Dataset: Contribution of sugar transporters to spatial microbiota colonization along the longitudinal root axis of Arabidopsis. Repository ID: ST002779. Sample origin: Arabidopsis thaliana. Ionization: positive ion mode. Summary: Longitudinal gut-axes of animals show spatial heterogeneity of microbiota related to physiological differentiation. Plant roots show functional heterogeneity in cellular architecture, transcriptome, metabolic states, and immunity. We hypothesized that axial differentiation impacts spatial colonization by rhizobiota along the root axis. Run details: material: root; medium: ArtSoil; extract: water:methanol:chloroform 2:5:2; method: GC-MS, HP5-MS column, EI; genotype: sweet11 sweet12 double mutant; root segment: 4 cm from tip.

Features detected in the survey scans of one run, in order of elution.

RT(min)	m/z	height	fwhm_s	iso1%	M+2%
16.90	354.3	2.0e3	2	-	-
16.90	130.0	3.3e3	5	-	-
16.91	160.1	2.7e3	2	-	-
16.91	131.0	8.4e3	6	-	-
16.92	95.1	1.4e4	2	-	-
16.92	135.1	7.1e3	2	-	-
16.92	173.1	3.7e3	2	-	-
16.92	163.1	3.4e3	2	-	-
16.92	150.1	3.3e3	2	-	-
16.92	161.0	2.3e3	2	-	-
16.92	92.0	2.2e3	2	-	-
16.92	164.0	2.0e3	2	-	-
16.92	171.0	1.9e3	4	-	-
16.92	99.0	1.7e3	6	-	-
16.92	93.0	1.3e4	2	-	-
16.92	108.1	1.1e4	2	-	-
16.92	335.2	9.1e3	2	29	-
16.92	80.1	8.6e3	2	-	-
16.92	107.1	8.1e3	2	-	-
16.92	91.0	7.4e3	2	-	-
16.92	121.1	7.4e3	2	-	-
16.92	94.1	7.2e3	2	-	-
16.92	133.0	6.1e3	5	-	-
16.92	122.1	4.8e3	2	-	-
16.92	119.0	4.5e3	2	-	-
16.92	136.1	4.5e3	2	-	-
16.92	105.0	4.4e3	2	-	-
16.92	106.0	2.7e3	2	-	-
16.92	159.0	2.4e3	2	-	-
16.92	350.2	2.2e3	2	30	-
16.92	61.0	2.1e3	6	-	-
16.92	218.1	2.0e3	2	-	-
16.92	189.0	1.9e3	2	-	-
16.92	177.1	1.8e3	2	-	-
16.92	120.0	1.7e3	2	-	-
16.92	143.0	2.1e3	6	-	-
16.92	175.1	1.9e3	2	-	-
16.92	162.1	1.8e3	2	-	-
16.93	357.1	2.0e3	2	31	-
16.93	101.0	1.9e3	3	-	-
16.93	299.0	1.9e3	2	34	21
16.94	339.3	1.1e4	2	32	-
16.96	262.1	1.8e3	2	-	-
16.97	217.1	4.9e3	3	-	-
16.97	393.1	1.7e3	2	-	-
16.97	333.1	1.4e4	2	32	18
16.97	364.1	1.9e3	2	39	20
16.99	221.0	3.7e3	3	-	-
16.99	372.2	2.9e3	2	36	23
17.05	241.2	1.5e4	2	-	-
17.05	135.1	1.0e4	2	15	24
17.05	199.1	9.1e3	1	22	-
17.05	96.1	7.1e3	2	-	-
17.05	107.1	6.9e3	2	-	-
17.05	157.1	6.7e3	2	-	-
17.05	68.0	6.2e3	2	-	-
17.05	126.0	5.2e3	2	-	-
17.05	91.0	4.3e3	2	-	-
17.05	155.1	3.6e3	2	-	-
17.05	168.1	3.5e3	2	-	-
17.05	139.1	3.5e3	2	-	-
17.05	237.2	3.0e3	1	-	-
17.05	88.0	2.6e3	2	-	-
17.05	124.0	2.4e3	2	-	-
17.05	219.1	2.2e3	2	-	-
17.05	90.0	2.2e3	2	-	-
17.05	94.1	1.9e3	2	-	-
17.05	158.1	1.9e3	2	-	-
17.05	195.0	1.8e3	2	-	-
17.05	108.0	1.5e3	2	-	-
17.05	196.1	1.5e3	2	-	-
17.06	105.0	1.4e4	2	-	-
17.06	61.0	1.4e4	2	8	8
17.06	215.1	1.3e4	2	-	-
17.06	89.0	1.3e4	2	-	-
17.06	327.2	1.3e4	2	27	10
17.06	70.1	1.2e4	2	-	-
17.06	112.1	1.2e4	2	-	-
17.06	99.1	1.2e4	2	-	-
17.06	188.1	1.2e4	2	-	-
17.06	255.1	1.0e4	2	25	-
17.06	173.0	9.0e3	2	-	-
17.06	229.1	8.6e3	2	-	-
17.06	93.0	8.5e3	2	-	-
17.06	121.1	8.4e3	2	16	-
17.06	311.2	7.7e3	2	-	-
17.06	285.2	7.6e3	2	-	-
17.06	154.1	7.2e3	1	-	-
17.06	223.2	7.1e3	2	-	-
17.06	355.3	7.1e3	2	-	-
17.06	125.1	7.1e3	2	-	-
17.06	174.1	7.0e3	1	22	7
17.06	213.1	6.7e3	2	20	-
17.06	82.1	6.5e3	2	-	-
17.06	283.2	6.5e3	2	29	-
17.06	101.0	6.3e3	2	-	-
17.06	115.0	6.1e3	2	-	-
17.06	86.1	5.4e3	1	-	-
17.06	123.1	5.4e3	2	-	-
17.06	269.2	5.3e3	2	-	-
